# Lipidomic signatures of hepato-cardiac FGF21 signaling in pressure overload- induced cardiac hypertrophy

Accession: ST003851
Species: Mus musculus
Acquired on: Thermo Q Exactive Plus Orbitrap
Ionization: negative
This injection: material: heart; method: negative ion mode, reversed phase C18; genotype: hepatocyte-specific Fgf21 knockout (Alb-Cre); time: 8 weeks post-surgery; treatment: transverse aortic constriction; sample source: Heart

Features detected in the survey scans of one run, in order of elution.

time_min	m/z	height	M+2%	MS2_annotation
14.73	210.848	5.7e5	-
14.73	182.856	5.4e5	-
14.73	206.850	5.3e5	-
14.73	247.892	5.0e5	-
14.73	190.858	4.4e5	-
14.73	171.884	4.3e5	-
14.73	176.858	4.3e5	-
14.73	794.623	4.1e5	-
14.73	180.855	3.8e5	-
14.75	174.860	1.1e6	-
14.78	1445.950	1.4e6	39
14.83	1495.966	8.7e6	39
14.83	747.480	7.6e5	-
14.86	325.185	2.5e6	-
14.92	180.859	6.8e5	-
14.92	177.859	5.2e5	-
14.92	178.858	4.8e5	-
14.92	174.860	4.2e5	-
14.92	212.849	3.7e5	-
14.94	1471.965	1.2e6	45
14.96	1421.950	1.1e6	41
14.99	745.611	8.2e5	14
15.01	1447.965	3.8e7	42
15.01	723.479	2.2e6	-
15.01	729.616	4.1e5	-
15.09	1473.981	2.6e6	43
15.09	1497.981	1.3e6	-
15.21	180.858	7.8e5	-
15.21	158.081	6.6e5	-
15.21	178.858	6.3e5	-
15.21	243.899	5.2e5	-
15.21	174.860	5.2e5	-
15.21	177.859	4.9e5	-
15.21	179.859	3.8e5	-
15.22	212.849	4.4e5	-
15.30	1449.981	9.4e6	43
15.32	1475.997	1.6e6	47
15.35	297.153	1.0e6	-	C16H25O3S-
15.41	297.153	9.6e5	-
15.44	174.860	6.2e5	-
15.53	176.858	4.2e5	-
15.55	1451.997	1.5e6	40
15.57	325.185	2.6e6	-
15.62	1478.013	6.8e5	46
15.67	176.858	4.7e5	-
16.00	243.899	9.3e6	-
16.00	245.895	3.5e6	-
16.00	244.897	2.3e6	6
16.00	212.849	7.1e5	-
16.00	216.880	5.5e5	-
16.00	206.850	5.4e5	-
16.00	210.848	5.4e5	-
16.00	200.858	4.6e5	-
16.03	217.878	9.1e5	-
16.03	198.903	7.7e5	-
16.03	190.858	6.1e5	-
16.03	209.849	4.9e5	-
16.21	325.185	3.2e6	-
16.32	170.832	4.5e5	-
16.34	180.858	1.4e6	-
16.34	197.807	1.1e6	-
16.34	172.097	9.8e5	-
16.34	177.859	9.7e5	-
16.34	178.858	9.5e5	-
16.34	195.810	9.3e5	-
16.34	174.860	8.7e5	-
16.34	190.858	6.5e5	-
16.34	199.804	6.0e5	-
16.34	179.859	5.9e5	-
16.34	171.884	5.7e5	-
16.34	207.878	5.3e5	-
16.34	176.858	4.5e5	-
16.34	192.855	4.4e5	-
16.34	247.892	4.3e5	-
16.34	205.877	4.0e5	-
16.35	182.861	6.2e5	-
16.35	182.856	4.8e5	-
16.44	745.611	7.2e5	-
16.44	729.616	5.7e5	-
16.45	325.185	3.6e6	-
16.54	204.940	6.8e5	-
16.72	325.185	3.5e6	-
16.86	325.185	3.5e6	-
16.96	325.185	3.2e6	-
17.08	325.185	3.4e6	-
17.24	325.185	3.6e6	-
17.61	297.153	1.4e6	-	C16H25O3S-
18.73	340.204	6.2e5	-
18.77	762.601	7.3e5	-
18.83	311.164	6.9e5	27
18.84	325.185	6.3e6	4
18.84	311.169	5.0e6	4	C17H27O3S-
18.84	339.200	3.7e6	-
18.84	297.153	2.2e6	5	C16H25O3S-
18.84	158.081	1.2e6	-
18.84	265.148	8.3e5	-
18.99	231.931	6.3e5	-
18.99	187.941	4.1e5	-
19.09	198.941	7.3e5	66
19.11	202.939	8.0e5	-
